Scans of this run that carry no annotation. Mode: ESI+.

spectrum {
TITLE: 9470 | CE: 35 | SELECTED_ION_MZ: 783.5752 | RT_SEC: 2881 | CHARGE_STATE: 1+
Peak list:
  277.0954|3
  353.4300|13
  368.1920|3
  382.4056|6
  429.1435|1
  479.2083|4
  489.7920|4
  502.4584|100
  503.2879|25
  504.8851|15
  505.8401|8
  516.3942|6
  517.1163|2
  520.3641|13
  521.4810|10
  566.5066|3
  599.5154|4
  600.5762|13
  661.4709|5
  672.1983|3
  685.5510|2
  693.4720|2
  765.5098|6
  767.6924|13
}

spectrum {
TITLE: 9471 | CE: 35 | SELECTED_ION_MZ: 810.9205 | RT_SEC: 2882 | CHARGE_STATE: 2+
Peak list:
  308.2876|5
  421.2802|3
  439.2441|3
  555.4033|3
  626.3521|3
  665.7751|16
  666.5480|11
  680.0538|84
  680.9119|8
  722.3316|12
  723.0726|13
  727.6138|8
  728.4660|3
  736.3204|100
  736.9642|97
  787.8253|21
  788.5741|16
  793.3047|14
  801.3299|3
  994.4097|6
  995.5303|3
  1065.4972|12
  1066.6123|5
  1164.4991|33
  1165.5269|17
  1166.5199|3
  1221.5415|12
  1222.4905|8
}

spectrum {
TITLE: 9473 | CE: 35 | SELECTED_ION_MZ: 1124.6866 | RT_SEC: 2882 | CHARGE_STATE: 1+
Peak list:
  864.5195|2
  899.6476|1
  949.6139|1
  994.6764|3
  995.6014|6
  1038.6221|3
  1062.7455|1
  1065.5802|21
  1066.5841|100
  1067.6097|4
  1096.7046|4
  1105.8145|6
  1106.6423|21
}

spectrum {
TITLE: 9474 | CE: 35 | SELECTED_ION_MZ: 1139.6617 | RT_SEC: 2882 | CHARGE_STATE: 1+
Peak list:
  914.4504|1
  1010.5074|4
  1053.6321|3
  1081.5027|100
  1082.5610|3
  1111.6278|3
  1121.5574|38
}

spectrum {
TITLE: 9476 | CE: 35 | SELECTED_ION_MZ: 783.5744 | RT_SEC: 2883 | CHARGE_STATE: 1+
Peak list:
  383.3814|9
  396.2068|10
  397.0406|5
  443.4288|4
  502.5427|73
  503.5314|100
  520.4200|10
  521.1517|91
  521.7932|8
  549.4529|6
  553.3783|17
  599.5936|14
  600.4827|17
  644.7922|25
  656.2653|10
  671.1002|12
  719.5214|2
  725.0586|10
  736.8854|13
}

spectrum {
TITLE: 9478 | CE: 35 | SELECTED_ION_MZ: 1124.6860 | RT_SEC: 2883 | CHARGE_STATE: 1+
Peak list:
  864.5952|1
  899.5817|1
  994.7252|2
  995.6136|6
  1038.5798|3
  1062.6495|2
  1066.5291|100
  1067.5994|4
  1096.7322|3
  1106.0234|3
  1106.6467|20
}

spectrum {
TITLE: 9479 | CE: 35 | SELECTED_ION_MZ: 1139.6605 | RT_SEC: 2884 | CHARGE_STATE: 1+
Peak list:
  914.5208|2
  1010.5148|3
  1053.6226|3
  1081.5710|100
  1082.6572|3
  1111.5311|3
  1121.6100|38
  1122.5490|2
}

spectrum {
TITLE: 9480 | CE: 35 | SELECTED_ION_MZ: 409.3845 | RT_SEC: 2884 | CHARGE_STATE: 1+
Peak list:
  121.0396|8
  123.1507|13
  135.1348|17
  147.1939|16
  149.1234|24
  156.9989|9
  159.0705|24
  161.1580|19
  173.1452|35
  175.1600|29
  179.2285|6
  187.1986|39
  191.2321|19
  201.2292|26
  227.2782|18
  229.2840|100
  231.2842|32
  245.2231|18
  269.2977|7
  271.2480|44
  273.1918|10
  285.2384|40
  297.1538|16
  299.1458|45
  313.3140|24
  325.3857|17
  366.3925|21
  391.0677|11
}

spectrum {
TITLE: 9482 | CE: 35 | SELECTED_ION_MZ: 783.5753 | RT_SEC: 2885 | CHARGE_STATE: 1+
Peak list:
  283.0847|5
  319.2061|8
  331.2932|9
  365.2055|5
  373.1946|7
  446.3552|5
  481.1736|18
  499.0909|5
  502.1811|27
  503.4373|100
  505.0443|5
  520.3774|17
  521.4370|8
  555.7797|14
  563.3976|9
  574.1473|7
  599.2913|13
  600.7939|4
  624.3767|7
  643.9761|28
  723.5711|13
  765.4413|13
}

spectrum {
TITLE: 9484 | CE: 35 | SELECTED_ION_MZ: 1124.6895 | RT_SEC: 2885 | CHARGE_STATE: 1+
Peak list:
  864.4199|2
  899.5298|1
  949.5452|1
  994.9670|3
  995.6581|7
  1038.5973|4
  1062.7036|2
  1065.8268|12
  1066.6086|100
  1067.5209|3
  1096.6138|4
  1106.5736|28
}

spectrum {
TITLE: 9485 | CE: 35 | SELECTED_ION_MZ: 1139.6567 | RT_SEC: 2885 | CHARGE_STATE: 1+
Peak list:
  914.5448|2
  1010.5068|4
  1053.5349|4
  1081.5643|100
  1082.6283|3
  1111.5581|3
  1121.5667|39
  1122.5073|2
}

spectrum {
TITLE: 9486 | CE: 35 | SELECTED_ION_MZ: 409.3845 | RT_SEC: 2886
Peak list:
  121.1254|9
  145.1615|17
  147.1865|26
  149.1318|16
  157.1786|9
  161.0884|21
  163.0772|12
  173.1815|32
  175.1297|15
  177.2101|13
  187.0795|27
  201.1963|33
  203.2413|19
  213.2542|12
  217.2170|35
  227.2703|20
  229.2318|100
  231.2539|19
  243.2668|16
  245.2646|9
  255.1355|15
  257.2701|43
  259.3253|16
  271.2859|32
  299.3742|18
  339.4019|20
  353.3768|41
  391.3664|13
}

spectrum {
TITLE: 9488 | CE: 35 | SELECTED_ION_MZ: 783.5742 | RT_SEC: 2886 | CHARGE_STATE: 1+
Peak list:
  309.3033|14
  319.1541|23
  442.8080|15
  502.4655|67
  503.3607|98
  518.8930|24
  520.1395|100
  521.4579|25
  523.4634|9
  531.4951|15
  558.6578|23
  586.4302|12
  600.3450|14
  609.2989|6
  644.0703|14
  669.3066|23
  671.3412|28
  688.1945|29
  699.4420|28
  705.7796|8
  723.2985|24
  724.0853|4
  729.5582|30
  745.5980|12
  765.2799|27
  766.8071|7
  767.4244|13
}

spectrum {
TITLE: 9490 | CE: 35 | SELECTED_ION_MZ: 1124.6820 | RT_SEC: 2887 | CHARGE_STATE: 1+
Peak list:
  864.5806|2
  899.4922|1
  994.6826|2
  995.6350|6
  1038.6653|4
  1062.7054|2
  1065.6669|13
  1066.6052|100
  1067.6970|2
  1096.6377|4
  1105.9893|4
  1106.6554|24
}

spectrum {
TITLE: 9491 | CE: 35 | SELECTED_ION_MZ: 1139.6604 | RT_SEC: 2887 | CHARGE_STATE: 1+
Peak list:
  914.5708|1
  1010.4917|4
  1053.5642|3
  1081.5261|100
  1082.5692|4
  1111.6512|3
  1121.5566|38
  1122.5542|1
}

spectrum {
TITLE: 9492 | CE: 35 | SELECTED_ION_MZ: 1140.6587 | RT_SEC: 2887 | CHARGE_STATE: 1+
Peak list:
  915.5197|1
  1010.5560|2
  1011.5535|4
  1054.6523|3
  1081.4807|42
  1082.5461|100
  1083.5278|2
  1112.5814|3
  1121.5427|15
  1122.5840|39
}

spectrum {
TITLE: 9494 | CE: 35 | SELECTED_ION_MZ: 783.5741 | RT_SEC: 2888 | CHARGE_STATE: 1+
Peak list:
  307.1058|7
  319.1151|5
  335.3409|7
  465.4288|4
  502.3162|100
  503.3544|28
  519.6866|17
  520.5146|26
  521.4358|4
  571.5996|5
  599.6557|11
  600.2904|3
  615.4973|11
  723.3444|9
  765.4598|12
}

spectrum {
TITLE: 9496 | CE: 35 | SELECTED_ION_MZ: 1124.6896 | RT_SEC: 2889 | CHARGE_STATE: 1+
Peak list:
  863.6356|1
  864.5569|1
  949.6293|1
  994.6680|3
  995.6201|7
  1038.6423|5
  1062.7855|1
  1065.7787|27
  1066.6536|100
  1067.5765|3
  1096.6412|4
  1105.8575|6
  1106.6333|25
}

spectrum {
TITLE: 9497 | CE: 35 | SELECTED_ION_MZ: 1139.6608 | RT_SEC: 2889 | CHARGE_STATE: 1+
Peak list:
  879.4930|1
  914.4606|2
  1010.5120|5
  1053.5753|3
  1081.5591|100
  1082.5997|3
  1111.4912|3
  1121.5591|41
  1122.6627|2
}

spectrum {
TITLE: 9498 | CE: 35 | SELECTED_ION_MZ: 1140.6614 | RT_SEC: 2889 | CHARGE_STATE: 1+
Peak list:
  879.4264|1
  1010.6024|3
  1011.5681|4
  1053.5308|2
  1054.5491|3
  1081.5923|65
  1082.6005|100
  1083.8062|1
  1111.3073|1
  1112.5508|4
  1121.5898|22
  1122.5746|45
}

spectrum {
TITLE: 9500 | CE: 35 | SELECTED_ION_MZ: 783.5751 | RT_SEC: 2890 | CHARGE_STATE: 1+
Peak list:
  283.1021|6
  319.1222|17
  370.3566|5
  373.4027|20
  389.4187|7
  391.3679|4
  393.3478|9
  399.2682|9
  446.0178|5
  466.3551|2
  502.4875|97
  503.3744|45
  504.8333|22
  520.4001|100
  521.4540|57
  554.3776|3
  563.4353|5
  600.6437|13
  671.4006|17
  723.1374|16
  752.2874|11
}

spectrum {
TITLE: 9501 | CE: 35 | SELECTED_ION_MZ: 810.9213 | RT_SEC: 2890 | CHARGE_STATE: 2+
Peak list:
  308.1658|4
  439.2921|2
  456.2947|4
  538.3251|4
  657.3960|2
  665.9914|19
  671.2827|3
  679.8654|53
  680.5472|35
  722.5895|22
  723.5132|3
  727.7134|6
  736.3010|100
  736.9724|78
  787.8845|16
  788.6288|16
  792.7839|5
  793.5366|9
  801.7358|5
  994.3528|8
  995.3790|4
  1065.4648|13
  1066.4341|7
  1164.4601|28
  1165.5144|17
  1166.5300|3
  1221.5095|10
  1222.5320|8
}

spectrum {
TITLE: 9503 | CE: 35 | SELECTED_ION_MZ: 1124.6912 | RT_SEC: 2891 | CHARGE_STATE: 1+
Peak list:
  864.5273|2
  899.7242|1
  994.7520|2
  995.5944|5
  1038.6721|3
  1062.6478|1
  1066.4788|100
  1067.6759|3
  1096.7305|2
  1106.5604|25
}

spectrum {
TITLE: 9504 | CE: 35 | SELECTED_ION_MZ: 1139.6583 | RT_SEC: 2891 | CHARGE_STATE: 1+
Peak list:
  914.6119|1
  1010.5789|3
  1053.6438|3
  1081.5591|100
  1082.4927|3
  1111.5540|2
  1121.5487|37
  1122.6409|1
}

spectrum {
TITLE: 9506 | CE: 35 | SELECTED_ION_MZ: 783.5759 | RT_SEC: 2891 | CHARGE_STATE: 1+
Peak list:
  317.3446|4
  319.7210|6
  352.3868|2
  426.2582|3
  429.0542|21
  469.4749|20
  487.1613|4
  500.2564|8
  502.3541|100
  503.4487|35
  520.4636|68
  521.4659|49
  539.7701|7
  558.9589|19
  600.5460|32
  601.5910|9
  615.6362|4
  635.3031|10
  724.4039|10
  725.5173|2
  745.2827|3
  765.6506|11
}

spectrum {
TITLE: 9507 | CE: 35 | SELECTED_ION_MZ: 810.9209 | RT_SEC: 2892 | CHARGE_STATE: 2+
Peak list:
  308.3706|4
  439.1776|5
  666.0833|24
  671.2049|3
  680.0543|85
  680.9481|7
  722.4056|20
  723.0620|11
  727.6577|8
  728.5867|3
  736.2905|99
  737.0850|100
  780.3970|3
  788.1040|32
  788.8422|7
  793.2352|15
  793.9697|6
  801.6148|6
  994.3812|6
  995.3576|4
  1065.4883|14
  1066.5034|6
  1164.4989|36
  1165.5432|15
  1166.5649|6
  1221.5007|14
  1222.5568|9
  1358.6456|4
}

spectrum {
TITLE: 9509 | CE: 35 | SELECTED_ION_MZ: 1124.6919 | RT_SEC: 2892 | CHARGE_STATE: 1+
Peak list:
  863.3838|2
  864.4023|1
  899.5568|2
  949.6515|1
  994.5859|2
  995.5784|8
  1037.7783|1
  1038.6265|3
  1062.7229|2
  1065.6652|30
  1066.6221|100
  1067.5913|3
  1096.0442|2
  1096.6667|3
  1105.8169|6
  1106.6390|22
}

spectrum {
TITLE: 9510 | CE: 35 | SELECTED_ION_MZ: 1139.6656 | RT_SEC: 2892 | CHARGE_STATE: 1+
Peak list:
  914.5992|1
  1010.4398|5
  1053.5435|3
  1081.5167|100
  1082.5334|3
  1111.6161|3
  1121.6023|39
  1122.6637|1
}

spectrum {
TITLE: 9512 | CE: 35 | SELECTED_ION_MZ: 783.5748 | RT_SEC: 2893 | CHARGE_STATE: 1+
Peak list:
  319.2200|35
  393.2294|12
  429.3544|41
  502.3342|100
  503.6051|100
  520.4232|77
  521.2632|26
  550.8785|21
  553.5581|34
  576.8931|14
  598.7303|14
  600.0542|4
  609.3204|11
  642.2734|24
  722.2648|16
  723.1568|30
  725.4108|17
  737.3584|67
  740.0911|17
  747.1540|8
  749.3449|6
  760.0203|15
}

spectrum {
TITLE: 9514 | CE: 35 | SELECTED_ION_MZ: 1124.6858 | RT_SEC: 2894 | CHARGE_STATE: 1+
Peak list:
  863.4995|1
  864.5179|2
  898.5386|1
  899.6223|1
  949.5099|1
  994.5107|4
  995.5463|7
  1037.6487|2
  1038.6035|4
  1062.7465|1
  1065.5696|48
  1066.5770|100
  1067.6045|3
  1095.6787|2
  1096.6575|4
  1105.7373|12
  1106.6425|25
}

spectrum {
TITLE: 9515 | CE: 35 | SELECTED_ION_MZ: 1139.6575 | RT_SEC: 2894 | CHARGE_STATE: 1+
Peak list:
  879.4724|1
  914.5264|1
  1010.5287|3
  1053.4619|3
  1081.5670|100
  1082.5513|3
  1111.6118|3
  1121.5244|41
  1122.6287|1
}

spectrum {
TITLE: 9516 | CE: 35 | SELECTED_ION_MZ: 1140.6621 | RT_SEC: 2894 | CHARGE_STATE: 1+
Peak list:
  1010.5004|2
  1011.6388|4
  1053.4905|1
  1054.6062|3
  1081.7109|49
  1082.6145|100
  1083.4932|2
  1112.5339|3
  1121.7793|19
  1122.6099|37
  1123.7205|1
}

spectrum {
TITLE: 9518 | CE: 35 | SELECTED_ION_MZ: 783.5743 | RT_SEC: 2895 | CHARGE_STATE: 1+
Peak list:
  319.2600|100
  393.0339|14
  429.3607|21
  502.3362|79
  503.4525|54
  520.3875|71
  521.3371|19
  527.3532|12
  533.5237|13
  554.0100|12
  597.4197|7
  599.2906|12
  600.6891|24
  615.0341|39
  625.2408|6
  653.2191|13
  722.4722|10
  723.3184|31
  724.4235|17
  737.4128|27
  738.8556|22
  759.8145|14
}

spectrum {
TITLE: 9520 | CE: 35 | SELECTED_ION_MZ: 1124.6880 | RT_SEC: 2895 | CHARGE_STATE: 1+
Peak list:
  863.3982|1
  864.3738|2
  899.5856|2
  949.6597|1
  967.5814|1
  994.5061|2
  995.5527|6
  1037.8506|1
  1038.7058|3
  1062.6943|2
  1065.7430|33
  1066.6453|100
  1067.5819|4
  1095.5236|1
  1096.5577|5
  1105.5905|6
  1106.6218|29
  1107.6776|1
}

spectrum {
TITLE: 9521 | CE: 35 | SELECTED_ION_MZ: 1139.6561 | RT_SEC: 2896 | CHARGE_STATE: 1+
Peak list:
  914.5514|1
  1010.4189|5
  1053.5840|3
  1081.5376|100
  1082.5647|2
  1111.6453|4
  1121.5717|41
  1122.5393|1
}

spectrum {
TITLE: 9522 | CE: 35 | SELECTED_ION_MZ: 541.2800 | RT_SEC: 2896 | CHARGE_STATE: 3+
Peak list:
  474.8611|1
  482.2879|1
  491.4197|15
  498.0173|4
  509.8001|9
  525.7855|7
  582.9136|2
  626.2551|1
  680.1895|6
  736.6771|100
  737.3870|5
}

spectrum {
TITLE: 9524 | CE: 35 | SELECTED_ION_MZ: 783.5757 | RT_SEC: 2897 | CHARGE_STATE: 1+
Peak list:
  319.2802|16
  392.8136|8
  411.3351|4
  429.3131|11
  443.3379|24
  502.4101|100
  503.4067|60
  520.3377|74
  521.5541|13
  522.9268|11
  531.1246|3
  611.4064|17
  624.4615|8
  641.9988|8
  701.9597|9
  723.3698|13
  751.7053|8
  765.4607|19
}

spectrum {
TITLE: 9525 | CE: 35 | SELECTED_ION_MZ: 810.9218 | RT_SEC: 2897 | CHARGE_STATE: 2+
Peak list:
  308.3501|3
  439.1688|3
  456.1780|3
  555.1035|3
  666.0651|28
  671.3925|4
  679.7930|47
  680.4818|36
  722.7108|20
  723.4796|3
  727.7203|8
  736.2928|100
  736.9852|88
  779.6268|3
  788.0712|34
  788.9639|7
  793.1938|12
  793.8907|5
  801.7488|6
  994.3777|6
  995.4133|2
  1065.4653|12
  1066.4905|5
  1164.5565|28
  1165.5908|15
  1221.5494|8
  1222.5895|7
  1358.6827|3
}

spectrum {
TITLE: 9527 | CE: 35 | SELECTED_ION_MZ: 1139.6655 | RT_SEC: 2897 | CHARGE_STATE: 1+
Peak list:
  914.4978|2
  1010.4949|4
  1053.5547|3
  1081.5481|100
  1082.6962|3
  1111.5112|4
  1121.5479|36
  1122.6694|2
}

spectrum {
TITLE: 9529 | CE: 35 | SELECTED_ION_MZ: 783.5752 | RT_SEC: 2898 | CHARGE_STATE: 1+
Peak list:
  373.1580|3
  393.1963|10
  429.3154|20
  443.3442|22
  446.0786|6
  457.3409|2
  490.9673|3
  499.2858|9
  501.8148|5
  503.3362|100
  520.3080|55
  521.4075|41
  540.3569|11
  543.1981|10
  609.9807|7
  637.2866|14
  670.3657|7
  671.2570|2
  678.1296|5
  724.2123|6
  739.4182|3
}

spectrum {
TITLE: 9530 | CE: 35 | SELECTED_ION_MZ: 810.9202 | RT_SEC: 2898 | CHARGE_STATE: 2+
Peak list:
  308.3131|4
  421.2977|2
  439.0953|2
  456.3527|4
  666.0831|23
  680.0351|83
  680.8506|9
  722.5903|21
  723.4922|2
  727.6707|11
  728.5818|3
  736.2936|100
  736.9770|97
  788.0322|29
  788.9387|6
  793.1951|17
  794.0917|5
  801.5153|5
  994.4520|7
  995.4221|2
  1065.4823|15
  1066.4106|6
  1164.5283|30
  1165.5643|16
  1166.4939|4
  1221.5559|15
  1222.5753|8
  1358.5558|5
}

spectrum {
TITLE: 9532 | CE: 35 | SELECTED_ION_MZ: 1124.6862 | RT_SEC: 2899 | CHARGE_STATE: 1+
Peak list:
  863.5323|1
  864.5342|2
  898.4764|1
  899.5076|2
  949.6721|1
  994.5957|4
  995.5779|7
  1037.5746|2
  1038.6243|4
  1062.6281|2
  1065.7231|43
  1066.6252|100
  1067.5828|4
  1095.5690|1
  1096.5836|4
  1105.7134|11
  1106.6003|25
  1107.5774|1
}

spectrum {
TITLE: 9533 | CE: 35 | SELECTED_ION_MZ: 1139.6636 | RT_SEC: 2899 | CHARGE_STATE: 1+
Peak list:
  914.6514|1
  1010.4988|4
  1053.6089|3
  1081.5063|100
  1082.5168|3
  1111.5103|2
  1121.5806|40
  1122.5801|1
}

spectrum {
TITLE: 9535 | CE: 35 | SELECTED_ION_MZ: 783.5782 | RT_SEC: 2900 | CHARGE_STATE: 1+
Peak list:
  319.2778|5
  393.3549|16
  410.9755|15
  502.4415|35
  503.5468|100
  520.3217|97
  521.2325|30
  521.8632|15
  543.2460|6
  559.3777|22
  599.3678|4
  600.7578|38
  642.6046|23
  643.3699|8
  658.3320|6
  670.2709|12
  683.1172|10
  723.4244|32
  747.5312|17
  754.5269|3
  765.5677|22
}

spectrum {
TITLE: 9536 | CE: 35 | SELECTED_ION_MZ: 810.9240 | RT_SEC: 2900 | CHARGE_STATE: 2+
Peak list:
  308.3093|6
  456.3479|6
  538.2979|4
  555.3101|3
  665.7234|10
  666.3547|11
  671.3339|4
  680.0474|87
  680.9066|10
  722.4992|19
  723.5481|4
  727.6501|9
  728.5646|4
  736.3104|100
  736.9831|85
  787.9485|33
  788.8805|5
  793.1696|15
  794.0984|7
  801.5699|4
  994.4714|9
  1065.4127|15
  1066.5366|7
  1164.5378|31
  1165.5375|17
  1166.5088|5
  1221.5044|12
  1222.4546|8
}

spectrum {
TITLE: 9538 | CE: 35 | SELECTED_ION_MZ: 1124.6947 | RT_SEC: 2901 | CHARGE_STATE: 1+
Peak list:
  864.4641|2
  899.5167|1
  949.6008|2
  994.8290|1
  995.6842|6
  1038.5269|4
  1062.7334|2
  1065.8345|11
  1066.6083|100
  1067.6904|5
  1096.6659|4
  1106.6478|27
  1107.6482|1
}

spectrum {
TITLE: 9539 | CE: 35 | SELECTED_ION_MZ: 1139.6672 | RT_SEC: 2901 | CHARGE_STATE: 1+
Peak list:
  914.5675|1
  1010.4656|4
  1053.5126|3
  1081.5280|100
  1082.6765|2
  1111.6479|3
  1121.5786|38
  1122.5496|1
}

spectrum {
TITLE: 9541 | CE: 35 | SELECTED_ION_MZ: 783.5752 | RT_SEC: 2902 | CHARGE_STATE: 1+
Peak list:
  429.0740|44
  492.3681|7
  499.2018|37
  502.4215|58
  503.5608|46
  515.5834|65
  520.4878|72
  521.4088|100
  529.2845|17
  534.8967|15
  559.8400|17
  600.5917|33
  657.2065|25
  747.7298|11
  750.8621|8
}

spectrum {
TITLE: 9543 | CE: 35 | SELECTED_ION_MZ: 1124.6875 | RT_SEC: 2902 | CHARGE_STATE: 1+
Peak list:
  864.5424|2
  899.6541|1
  949.7366|1
  995.4152|11
  1038.4951|4
  1062.7219|1
  1065.7571|16
  1066.6016|100
  1067.6514|2
  1096.5884|4
  1105.8926|3
  1106.6113|25
}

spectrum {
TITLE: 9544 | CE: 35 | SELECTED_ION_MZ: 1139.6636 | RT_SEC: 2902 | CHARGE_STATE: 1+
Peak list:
  914.5121|2
  1010.5883|4
  1053.6318|4
  1081.5336|100
  1082.5176|3
  1111.5535|3
  1121.5754|41
  1122.5212|2
}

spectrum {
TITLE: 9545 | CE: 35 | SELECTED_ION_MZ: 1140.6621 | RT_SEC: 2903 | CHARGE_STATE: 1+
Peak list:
  880.3363|1
  914.4225|1
  915.5071|1
  1010.5012|4
  1011.5034|4
  1053.6245|2
  1054.5989|3
  1081.6001|90
  1082.5920|100
  1083.5359|1
  1111.5500|3
  1112.6051|3
  1121.5802|31
  1122.5845|40
}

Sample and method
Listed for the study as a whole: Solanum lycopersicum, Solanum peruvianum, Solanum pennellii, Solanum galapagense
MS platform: LTQ-FT (Thermo Fisher Scientific)
This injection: tissue: fruit; cultivar: LA3858; organism: Solanum peruvianum
Study: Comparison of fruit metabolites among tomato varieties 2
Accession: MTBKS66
